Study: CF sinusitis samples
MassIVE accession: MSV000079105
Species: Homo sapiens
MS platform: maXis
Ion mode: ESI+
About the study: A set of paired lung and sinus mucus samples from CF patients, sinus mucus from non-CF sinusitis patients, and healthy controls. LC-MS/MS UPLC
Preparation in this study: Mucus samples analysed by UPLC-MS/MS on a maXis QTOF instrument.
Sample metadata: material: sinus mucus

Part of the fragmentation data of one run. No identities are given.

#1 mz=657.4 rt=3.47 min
657.4 / 999
474.3 / 58
483.0 / 52
449.8 / 49
404.5 / 48
525.0 / 48
321.1 / 46
612.8 / 44
185.1 / 43
557.0 / 41

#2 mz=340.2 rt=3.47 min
340.2 / 999
264.9 / 818
111.1 / 726
220.0 / 699
242.5 / 699
162.0 / 672
220.1 / 672
298.9 / 654
267.9 / 636
320.9 / 636

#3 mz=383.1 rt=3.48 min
125.0 / 999
99.0 / 619
321.1 / 619
251.1 / 511
113.0 / 462
295.1 / 443
143.0 / 402
145.0 / 379
331.2 / 372
233.0 / 353

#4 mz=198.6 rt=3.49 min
177.0 / 999
159.0 / 553
175.0 / 491
141.0 / 444
157.0 / 373
139.0 / 232
123.0 / 197
158.0 / 186
111.0 / 162
195.0 / 160

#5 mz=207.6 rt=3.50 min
135.1 / 999
107.1 / 958
99.0 / 621
159.0 / 396
187.0 / 380
205.0 / 336
113.0 / 320
122.9 / 304
165.1 / 276
169.0 / 270

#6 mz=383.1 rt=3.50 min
295.1 / 999
125.0 / 985
217.1 / 715
251.1 / 618
244.9 / 576
283.8 / 541
318.1 / 527
234.9 / 506
258.9 / 500
311.9 / 493

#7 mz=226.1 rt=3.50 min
144.0 / 999
187.0 / 474
191.9 / 474
102.0 / 469
142.0 / 441
201.0 / 419
193.0 / 413
219.9 / 402
156.9 / 385
226.2 / 363

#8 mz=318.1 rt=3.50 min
135.1 / 999
187.1 / 935
135.6 / 711
221.9 / 631
260.9 / 631
184.0 / 607
278.9 / 599
187.0 / 591
223.9 / 591
270.9 / 576

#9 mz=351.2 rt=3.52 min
282.9 / 999
248.9 / 930
284.6 / 821
301.9 / 752
264.9 / 732
280.4 / 712
166.1 / 673
320.9 / 673
166.6 / 653
224.9 / 653

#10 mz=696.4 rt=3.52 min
177.1 / 999
133.1 / 575
178.1 / 481
688.7 / 396
339.2 / 320
203.1 / 316
459.8 / 316
617.8 / 306
476.2 / 288
569.7 / 278

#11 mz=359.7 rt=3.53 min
359.7 / 999
177.1 / 544
133.1 / 455
320.9 / 438
290.9 / 426
273.9 / 329
302.9 / 329
233.9 / 320
219.1 / 316
232.9 / 312

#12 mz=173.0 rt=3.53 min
139.0 / 999
157.0 / 752
134.0 / 635
134.9 / 625
107.0 / 567
173.0 / 518
152.9 / 513
91.0 / 500
171.0 / 428
116.0 / 419

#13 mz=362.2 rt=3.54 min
362.2 / 999
362.2 / 410
302.9 / 366
321.1 / 361
284.9 / 349
301.1 / 337
320.9 / 337
215.1 / 300
236.4 / 300
209.0 / 296

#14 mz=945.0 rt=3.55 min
321.1 / 999
945.0 / 920
746.0 / 897
325.1 / 738
165.1 / 726
323.1 / 670
942.3 / 670
828.6 / 613
470.3 / 568
161.1 / 556

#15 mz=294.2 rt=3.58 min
170.1 / 999
184.1 / 417
158.9 / 316
169.1 / 233
171.1 / 226
143.1 / 220
118.0 / 211
269.9 / 184
101.9 / 179
244.9 / 175

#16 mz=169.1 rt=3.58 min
134.9 / 999
116.9 / 577
111.0 / 497
130.0 / 353
143.0 / 353
146.0 / 347
155.0 / 347
99.0 / 337
126.0 / 337
117.1 / 331

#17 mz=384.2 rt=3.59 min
384.2 / 999
331.2 / 120
292.9 / 115
312.9 / 113
337.1 / 107
297.9 / 95
317.1 / 89
278.6 / 82
324.1 / 82
306.0 / 77

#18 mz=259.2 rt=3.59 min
200.9 / 999
255.0 / 798
198.9 / 787
236.9 / 777
215.1 / 695
218.9 / 586
243.1 / 532
171.9 / 440
196.9 / 440
216.1 / 413

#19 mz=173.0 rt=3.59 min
134.9 / 999
132.0 / 564
157.0 / 505
107.0 / 477
125.0 / 463
143.0 / 442
139.0 / 368
153.0 / 361
171.0 / 319
116.9 / 294

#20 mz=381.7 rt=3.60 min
216.5 / 999
102.1 / 986
264.1 / 936
381.7 / 936
337.1 / 923
124.6 / 910
133.1 / 910
350.9 / 897
124.1 / 885
315.7 / 885

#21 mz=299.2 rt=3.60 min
101.9 / 999
212.9 / 999
278.9 / 982
107.1 / 861
135.1 / 827
176.4 / 672
221.9 / 672
157.1 / 663
222.9 / 612
134.9 / 594

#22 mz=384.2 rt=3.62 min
133.1 / 999
102.1 / 647
384.2 / 642
365.9 / 430
310.4 / 400
146.6 / 391
356.0 / 376
216.4 / 352
295.1 / 352
262.9 / 348

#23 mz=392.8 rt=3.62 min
133.1 / 999
175.1 / 584
102.1 / 579
354.9 / 526
177.1 / 502
221.1 / 473
149.0 / 444
338.8 / 410
144.1 / 400
320.5 / 376

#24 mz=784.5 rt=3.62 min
133.1 / 999
177.1 / 907
784.5 / 578
689.7 / 260
442.2 / 256
543.7 / 256
485.3 / 234
638.8 / 234
134.1 / 230
175.1 / 230

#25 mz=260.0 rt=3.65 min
218.9 / 999
236.9 / 830
255.0 / 645
134.0 / 522
199.9 / 476
237.9 / 396
136.0 / 392
212.9 / 392
194.9 / 357
193.0 / 330

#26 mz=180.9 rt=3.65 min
122.9 / 999
134.9 / 730
107.0 / 604
98.0 / 562
148.9 / 554
177.0 / 554
146.5 / 529
117.0 / 520
148.0 / 512
159.0 / 495

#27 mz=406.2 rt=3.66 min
406.2 / 999
133.1 / 621
124.1 / 399
102.1 / 375
359.9 / 375
177.1 / 329
155.1 / 277
124.6 / 253
360.8 / 250
146.1 / 244

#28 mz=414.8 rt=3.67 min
133.1 / 999
144.1 / 891
177.1 / 586
371.9 / 508
166.1 / 441
221.1 / 376
413.2 / 283
302.9 / 220
347.8 / 218
388.9 / 218

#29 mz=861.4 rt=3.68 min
861.1 / 999
861.6 / 628
861.4 / 515
780.7 / 194
854.7 / 192
861.0 / 184
709.2 / 161
422.6 / 159
770.0 / 154
715.9 / 149

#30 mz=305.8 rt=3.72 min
240.1 / 999
263.9 / 593
282.9 / 468
262.1 / 457
277.1 / 375
137.1 / 332
196.1 / 328
196.6 / 320
239.9 / 285
152.9 / 269

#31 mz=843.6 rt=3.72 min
843.4 / 999
843.9 / 718
843.6 / 479
760.7 / 273
792.7 / 273
843.7 / 266
798.4 / 258
841.4 / 258
759.7 / 243
843.7 / 232

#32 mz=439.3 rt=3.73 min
177.1 / 999
188.1 / 972
144.1 / 659
143.1 / 632
133.1 / 616
102.1 / 583
210.6 / 448
166.1 / 427
283.2 / 427
352.1 / 427

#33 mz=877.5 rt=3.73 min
877.5 / 999
838.4 / 208
873.4 / 200
245.1 / 178
157.1 / 170
683.8 / 167
864.1 / 156
133.1 / 150
230.1 / 145
872.9 / 142

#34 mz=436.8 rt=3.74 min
133.1 / 999
144.1 / 608
323.9 / 602
166.1 / 565
254.6 / 521
221.1 / 478
146.1 / 459
143.1 / 453
309.1 / 453
332.8 / 440

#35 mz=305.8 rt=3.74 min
264.9 / 999
251.9 / 911
270.9 / 813
227.9 / 734
229.5 / 690
245.9 / 663
263.1 / 663
215.9 / 654
102.1 / 645
279.9 / 645

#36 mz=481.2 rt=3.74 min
458.2 / 999
450.8 / 569
228.1 / 454
437.6 / 448
386.8 / 430
132.1 / 424
221.1 / 424
436.7 / 418
391.7 / 412
436.2 / 412

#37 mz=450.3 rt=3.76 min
133.1 / 999
450.2 / 474
146.1 / 425
177.1 / 306
124.1 / 289
102.1 / 258
155.1 / 251
388.9 / 142
131.1 / 122
399.4 / 102

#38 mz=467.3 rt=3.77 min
133.1 / 999
166.1 / 985
144.1 / 933
188.1 / 680
144.6 / 360
352.9 / 300
221.1 / 271
134.1 / 214
177.1 / 209
467.2 / 207

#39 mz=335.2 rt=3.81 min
294.9 / 999
262.1 / 920
137.1 / 757
277.1 / 692
284.1 / 614
276.9 / 599
287.6 / 571
293.9 / 571
310.9 / 549
116.4 / 542

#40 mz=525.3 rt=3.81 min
502.3 / 999
502.8 / 571
494.3 / 477
494.8 / 369
503.3 / 312
525.3 / 294
491.3 / 284
195.1 / 237
233.1 / 230
387.0 / 151

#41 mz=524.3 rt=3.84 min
524.3 / 999
502.3 / 149
166.1 / 128
243.1 / 120
133.1 / 113
221.1 / 112
199.1 / 97
386.4 / 91
188.1 / 90
210.6 / 90

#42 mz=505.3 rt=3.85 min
133.1 / 999
144.1 / 897
166.1 / 717
177.1 / 408
188.1 / 318
210.1 / 249
221.1 / 188
178.1 / 175
155.6 / 172
199.1 / 156

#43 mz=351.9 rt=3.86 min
299.9 / 999
306.6 / 822
298.4 / 813
240.1 / 725
281.9 / 716
272.9 / 707
308.9 / 699
267.5 / 690
162.1 / 672
168.1 / 672

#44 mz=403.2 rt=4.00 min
133.1 / 999
102.1 / 553
124.1 / 540
177.1 / 298
155.1 / 119
175.1 / 104
155.6 / 89
160.4 / 85
142.1 / 83
111.1 / 79

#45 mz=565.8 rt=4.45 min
133.1 / 999
166.1 / 654
177.1 / 622
144.1 / 427
199.1 / 339
124.1 / 320
146.1 / 304
188.1 / 281
155.1 / 260
210.1 / 232

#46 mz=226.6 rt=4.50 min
102.0 / 999
200.9 / 896
111.0 / 859
149.1 / 762
145.0 / 755
183.1 / 584
156.0 / 577
147.0 / 570
116.0 / 533
180.9 / 533

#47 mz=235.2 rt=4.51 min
101.9 / 999
203.0 / 806
198.9 / 798
234.9 / 789
222.9 / 692
163.1 / 683
149.0 / 639
137.1 / 631
144.0 / 631
218.9 / 631

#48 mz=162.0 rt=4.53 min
89.0 / 999
134.0 / 936
116.0 / 908
107.0 / 859
116.9 / 650
146.1 / 629
162.0 / 545
143.0 / 531
116.5 / 489
126.0 / 475

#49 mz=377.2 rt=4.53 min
276.9 / 999
294.9 / 527
310.9 / 510
230.9 / 442
258.9 / 382
312.9 / 377
197.0 / 330
289.5 / 309
228.9 / 300
255.0 / 291

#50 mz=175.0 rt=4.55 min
139.0 / 999
175.0 / 797
141.0 / 484
157.0 / 468
134.9 / 404
125.5 / 361
153.4 / 345
101.9 / 330
107.0 / 324
122.9 / 313

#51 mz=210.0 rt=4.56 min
177.0 / 999
98.0 / 755
196.9 / 714
159.0 / 630
125.0 / 422
163.0 / 392
134.0 / 387
121.0 / 380
116.9 / 375
111.0 / 357

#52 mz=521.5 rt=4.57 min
451.5 / 999
521.3 / 847
452.0 / 644
425.0 / 615
235.8 / 601
415.8 / 543
188.1 / 521
270.5 / 507
474.5 / 492
385.2 / 485

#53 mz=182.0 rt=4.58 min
122.9 / 999
134.0 / 762
116.9 / 639
157.0 / 639
141.0 / 579
123.0 / 538
116.5 / 461
136.9 / 461
134.9 / 449
143.0 / 443

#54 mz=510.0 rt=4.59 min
102.1 / 999
404.8 / 462
144.1 / 415
219.1 / 397
402.8 / 392
94.8 / 388
183.6 / 364
398.2 / 341
254.1 / 322
201.1 / 313

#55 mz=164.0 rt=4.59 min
134.0 / 999
125.0 / 494
143.0 / 428
107.0 / 409
116.0 / 291
98.0 / 278
134.9 / 197
104.0 / 193
126.0 / 173
127.9 / 163

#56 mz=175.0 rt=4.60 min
175.0 / 999
139.0 / 972
90.0 / 585
120.9 / 585
121.0 / 585
138.5 / 576
144.0 / 576
163.0 / 576
127.9 / 567
134.9 / 567

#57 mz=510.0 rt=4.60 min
388.9 / 999
206.8 / 706
166.1 / 687
397.9 / 678
124.1 / 651
208.1 / 651
155.1 / 641
437.8 / 641
367.9 / 632
371.9 / 623

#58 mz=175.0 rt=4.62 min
138.9 / 999
157.0 / 944
175.0 / 937
123.0 / 851
134.9 / 804
116.9 / 741
125.9 / 476
140.0 / 468
134.0 / 453
97.9 / 429

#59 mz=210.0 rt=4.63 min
134.0 / 999
143.0 / 519
141.0 / 302
177.0 / 241
107.0 / 235
194.9 / 221
159.0 / 208
98.0 / 174
178.0 / 172
116.9 / 157

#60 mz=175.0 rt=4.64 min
157.0 / 999
139.0 / 897
116.9 / 888
141.0 / 811
134.9 / 743
140.0 / 709
89.0 / 692
134.0 / 649
125.0 / 640
116.0 / 572

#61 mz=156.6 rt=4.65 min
134.0 / 999
89.0 / 663
143.0 / 652
125.0 / 557
116.0 / 521
98.0 / 438
134.9 / 332
107.0 / 304
138.9 / 261
135.0 / 257

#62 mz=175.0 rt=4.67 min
157.0 / 999
139.0 / 400
107.0 / 364
134.0 / 320
155.0 / 279
175.0 / 279
127.0 / 270
158.1 / 270
89.0 / 266
98.0 / 266

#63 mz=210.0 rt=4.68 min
141.0 / 999
134.0 / 873
121.0 / 839
161.0 / 672
159.0 / 655
173.0 / 646
107.0 / 579
143.0 / 579
123.0 / 554
125.0 / 554

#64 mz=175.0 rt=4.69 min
139.0 / 999
175.0 / 984
157.0 / 905
134.9 / 630
120.9 / 565
143.0 / 528
134.0 / 478
143.0 / 470
113.0 / 456
140.0 / 456

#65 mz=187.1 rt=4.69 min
135.0 / 999
89.5 / 776
116.0 / 705
107.0 / 678
133.1 / 660
123.0 / 633
172.0 / 624
143.5 / 606
134.5 / 589
108.0 / 571

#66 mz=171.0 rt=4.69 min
98.0 / 999
116.9 / 916
153.0 / 556
128.0 / 408
125.0 / 390
134.0 / 355
105.0 / 319
134.9 / 272
168.0 / 260
106.9 / 242

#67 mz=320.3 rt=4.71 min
228.2 / 999
229.2 / 478
221.6 / 333
91.1 / 252
290.9 / 252
251.9 / 237
224.6 / 217
222.6 / 214
230.6 / 214
290.9 / 206

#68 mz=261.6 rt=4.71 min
236.9 / 999
218.9 / 764
200.9 / 434
221.9 / 283
173.0 / 250
191.9 / 231
223.9 / 231
210.9 / 222
225.4 / 222
186.4 / 215

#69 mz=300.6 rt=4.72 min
243.6 / 999
203.1 / 721
252.9 / 631
260.9 / 616
242.9 / 608
213.1 / 593
126.4 / 571
252.6 / 548
151.6 / 533
248.9 / 525

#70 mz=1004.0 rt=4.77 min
944.0 / 999
999.3 / 313
932.6 / 284
880.7 / 280
878.7 / 272
190.1 / 263
254.6 / 263
835.2 / 226
881.4 / 222
495.1 / 213

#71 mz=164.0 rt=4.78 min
143.0 / 999
134.0 / 978
125.0 / 876
164.1 / 783
107.0 / 572
98.0 / 449
116.0 / 343
98.5 / 330
116.5 / 322
125.5 / 313

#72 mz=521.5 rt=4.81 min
232.1 / 999
190.1 / 714
188.6 / 619
396.0 / 619
237.6 / 602
122.1 / 595
181.3 / 595
191.8 / 595
385.9 / 595
432.5 / 595

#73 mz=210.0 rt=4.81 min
134.0 / 999
116.9 / 454
122.9 / 416
134.9 / 416
141.0 / 408
194.9 / 379
116.0 / 362
134.5 / 316
168.9 / 312
116.5 / 300

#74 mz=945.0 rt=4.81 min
743.4 / 999
227.8 / 984
945.0 / 954
797.7 / 939
265.5 / 908
460.2 / 908
832.1 / 878
157.1 / 863
246.1 / 802
820.2 / 802

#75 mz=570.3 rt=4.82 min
124.1 / 999
144.1 / 725
166.1 / 470
188.1 / 424
161.0 / 327
190.1 / 315
177.1 / 312
133.1 / 304
184.4 / 297
204.4 / 285

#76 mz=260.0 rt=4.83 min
237.0 / 999
200.9 / 555
218.9 / 538
198.9 / 532
234.9 / 473
165.9 / 461
184.0 / 444
204.9 / 397
224.9 / 391
249.0 / 380

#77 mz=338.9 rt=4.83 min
290.9 / 999
270.9 / 860
261.1 / 686
263.9 / 678
296.9 / 652
282.9 / 643
276.4 / 625
219.0 / 608
184.1 / 591
179.0 / 556

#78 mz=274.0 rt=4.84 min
231.9 / 999
222.9 / 641
253.0 / 478
134.9 / 465
198.9 / 452
199.0 / 452
229.9 / 440
186.9 / 434
214.9 / 415
163.1 / 396

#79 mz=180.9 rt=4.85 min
141.0 / 999
122.9 / 603
116.9 / 425
177.0 / 425
179.0 / 336
121.0 / 311
100.9 / 287
107.1 / 287
135.0 / 287
158.0 / 282

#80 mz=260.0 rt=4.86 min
200.9 / 999
236.9 / 838
218.9 / 522
255.0 / 309
234.9 / 299
109.1 / 271
212.5 / 268
252.9 / 254
166.5 / 251
180.9 / 251

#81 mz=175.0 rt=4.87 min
157.0 / 999
139.0 / 605
134.9 / 448
175.0 / 311
141.0 / 277
123.0 / 267
116.9 / 260
143.0 / 257
173.0 / 250
108.0 / 246

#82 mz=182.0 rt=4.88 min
122.9 / 999
134.0 / 895
116.9 / 871
134.9 / 871
102.0 / 726
157.0 / 593
159.0 / 558
141.0 / 552
125.0 / 470
89.0 / 401

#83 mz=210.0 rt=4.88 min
134.0 / 999
143.0 / 869
177.0 / 869
195.9 / 854
164.0 / 811
123.0 / 760
125.0 / 760
141.0 / 746
126.0 / 601
116.9 / 572

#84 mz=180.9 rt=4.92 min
141.0 / 999
122.9 / 629
159.0 / 596
177.0 / 464
121.0 / 392
131.0 / 392
107.0 / 370
139.0 / 364
136.9 / 348
133.0 / 326

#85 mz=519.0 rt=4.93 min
133.1 / 999
386.5 / 919
446.8 / 847
438.8 / 823
507.5 / 783
344.4 / 655
402.2 / 607
250.2 / 583
452.9 / 583
250.1 / 559

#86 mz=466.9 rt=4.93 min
368.9 / 999
370.9 / 902
309.1 / 692
352.9 / 683
345.9 / 675
300.9 / 657
404.8 / 648
308.9 / 561
364.3 / 561
274.0 / 552

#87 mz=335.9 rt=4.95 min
284.9 / 999
294.9 / 595
276.9 / 470
292.9 / 410
293.9 / 385
278.9 / 380
330.9 / 350
314.2 / 345
234.9 / 325
312.9 / 325

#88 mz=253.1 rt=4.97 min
198.9 / 999
164.9 / 721
234.9 / 651
200.9 / 607
166.0 / 500
195.9 / 487
203.9 / 480
163.9 / 449
234.2 / 436
98.0 / 430

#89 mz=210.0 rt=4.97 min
125.0 / 999
122.9 / 841
134.9 / 636
177.0 / 536
153.0 / 531
160.0 / 526
107.0 / 400
152.5 / 400
134.0 / 352
143.0 / 352

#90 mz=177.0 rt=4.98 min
115.1 / 999
128.1 / 687
129.1 / 465
177.0 / 403
157.0 / 400
158.1 / 335
142.1 / 325
123.5 / 316
169.1 / 312
111.0 / 309

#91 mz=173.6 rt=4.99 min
158.1 / 999
157.0 / 707
132.0 / 692
171.0 / 673
170.1 / 663
125.0 / 653
143.0 / 531
135.0 / 414
139.0 / 366
134.0 / 356

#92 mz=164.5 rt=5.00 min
107.0 / 999
143.0 / 979
125.0 / 857
134.0 / 637
116.0 / 622
149.1 / 534
135.1 / 485
158.1 / 431
144.9 / 367
117.0 / 358

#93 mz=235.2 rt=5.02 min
234.9 / 999
156.9 / 805
198.9 / 676
162.0 / 494
201.5 / 452
184.0 / 417
191.9 / 400
200.9 / 388
202.0 / 364
129.1 / 359

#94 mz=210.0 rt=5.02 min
123.0 / 999
116.0 / 919
159.0 / 513
141.0 / 455
134.9 / 428
139.0 / 343
132.0 / 317
160.9 / 312
125.0 / 308
119.1 / 303

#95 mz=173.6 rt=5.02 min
134.0 / 999
132.0 / 964
157.0 / 771
139.0 / 495
143.0 / 461
150.0 / 448
116.9 / 426
146.0 / 353
116.0 / 349
136.9 / 331

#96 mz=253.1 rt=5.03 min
234.9 / 999
98.0 / 664
168.9 / 549
198.9 / 537
221.9 / 439
192.9 / 427
231.9 / 393
138.0 / 387
156.9 / 381
179.9 / 375

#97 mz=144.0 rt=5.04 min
116.9 / 999
98.0 / 884
88.9 / 524
122.0 / 475
104.0 / 401
122.0 / 385
134.9 / 385
104.0 / 156

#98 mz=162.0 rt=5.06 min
134.9 / 999
134.0 / 888
125.0 / 812
116.9 / 618
145.1 / 590
143.0 / 548
143.5 / 486
141.0 / 444
98.5 / 430
116.0 / 409

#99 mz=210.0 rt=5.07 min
134.0 / 999
141.0 / 914
177.0 / 765
159.0 / 744
143.0 / 574
128.4 / 559
122.9 / 545
174.5 / 539
121.1 / 475
163.5 / 468

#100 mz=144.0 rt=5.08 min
134.9 / 999
116.0 / 536
120.9 / 444
134.0 / 424
125.0 / 418
139.0 / 392
120.0 / 346
89.0 / 327
110.9 / 307
116.9 / 307

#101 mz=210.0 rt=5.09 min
177.0 / 999
123.0 / 729
143.0 / 634
141.0 / 629
134.0 / 604
116.0 / 579
120.9 / 480
116.9 / 410
171.0 / 400
194.0 / 370

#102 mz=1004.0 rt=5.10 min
944.0 / 999
944.0 / 615
847.6 / 496
891.6 / 437
530.3 / 364
888.8 / 357
693.7 / 351
484.2 / 311
793.3 / 304
544.3 / 291

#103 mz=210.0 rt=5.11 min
194.9 / 999
107.0 / 979
177.0 / 944
134.0 / 841
123.0 / 506
125.0 / 500
116.0 / 452
136.0 / 445
195.9 / 424
139.0 / 417

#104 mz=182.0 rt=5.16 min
134.9 / 999
116.9 / 742
141.0 / 729
157.0 / 688
122.9 / 607
105.9 / 500
116.0 / 472
121.0 / 466
125.1 / 452
107.0 / 425

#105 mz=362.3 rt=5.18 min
320.9 / 999
270.2 / 925
284.9 / 776
271.2 / 768
338.9 / 743
302.9 / 719
240.9 / 677
241.4 / 611
222.9 / 603
331.9 / 586

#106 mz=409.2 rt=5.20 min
409.2 / 999
368.9 / 456
334.9 / 366
352.9 / 358
332.9 / 304
348.9 / 268
327.9 / 261
317.4 / 253
352.9 / 243
282.0 / 235

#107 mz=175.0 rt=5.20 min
134.9 / 999
157.0 / 830
116.9 / 783
139.0 / 668
175.0 / 648
144.1 / 493
141.0 / 472
135.0 / 412
169.0 / 364
137.0 / 358

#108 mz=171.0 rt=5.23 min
134.9 / 999
134.0 / 947
116.9 / 656
101.0 / 515
160.9 / 492
122.9 / 485
125.0 / 440
98.0 / 425
116.0 / 403
136.9 / 395

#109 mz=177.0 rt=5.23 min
159.0 / 999
157.0 / 802
122.9 / 776
172.0 / 522
177.0 / 477
108.0 / 471
134.1 / 465
174.5 / 465
125.5 / 452
138.9 / 433

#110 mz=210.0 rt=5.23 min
134.0 / 999
141.0 / 738
143.0 / 622
146.0 / 612
159.0 / 601
134.9 / 570
173.5 / 466
107.5 / 392
162.0 / 371
204.0 / 345

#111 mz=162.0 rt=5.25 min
98.0 / 999
153.0 / 643
125.0 / 619
157.0 / 596
99.0 / 527
116.9 / 511
120.9 / 511
134.0 / 488
129.1 / 480
104.0 / 472

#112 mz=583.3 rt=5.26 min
583.3 / 999
343.1 / 974
466.2 / 593
438.8 / 576
459.3 / 567
344.1 / 559
446.8 / 550
144.1 / 542
184.1 / 508
254.8 / 500

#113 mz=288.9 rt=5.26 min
200.9 / 999
232.4 / 754
258.9 / 663
204.4 / 636
141.0 / 627
159.9 / 618
213.9 / 618
234.9 / 618
231.4 / 608
253.9 / 599

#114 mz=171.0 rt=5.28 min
134.9 / 999
54.4 / 447
143.0 / 441
89.0 / 423
116.9 / 405
153.0 / 306
159.0 / 306
111.0 / 251
134.6 / 245
105.8 / 190

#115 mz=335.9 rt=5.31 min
296.9 / 999
276.9 / 640
249.9 / 310
106.1 / 298
294.9 / 290
295.9 / 281
251.9 / 277
274.4 / 269
233.9 / 265
256.9 / 265

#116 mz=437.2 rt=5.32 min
437.2 / 999
390.9 / 668
372.4 / 573
272.0 / 528
370.9 / 496
332.4 / 439
359.2 / 433
395.2 / 433
342.9 / 414
410.8 / 414

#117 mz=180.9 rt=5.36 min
141.0 / 999
122.9 / 581
177.0 / 529
129.0 / 447
98.0 / 418
140.0 / 407
176.9 / 395
116.9 / 360
153.0 / 354
133.0 / 331

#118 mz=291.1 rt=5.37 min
158.9 / 999
269.9 / 806
220.9 / 604
261.9 / 571
236.0 / 562
173.5 / 554
203.9 / 554
215.9 / 554
249.0 / 554
289.3 / 554
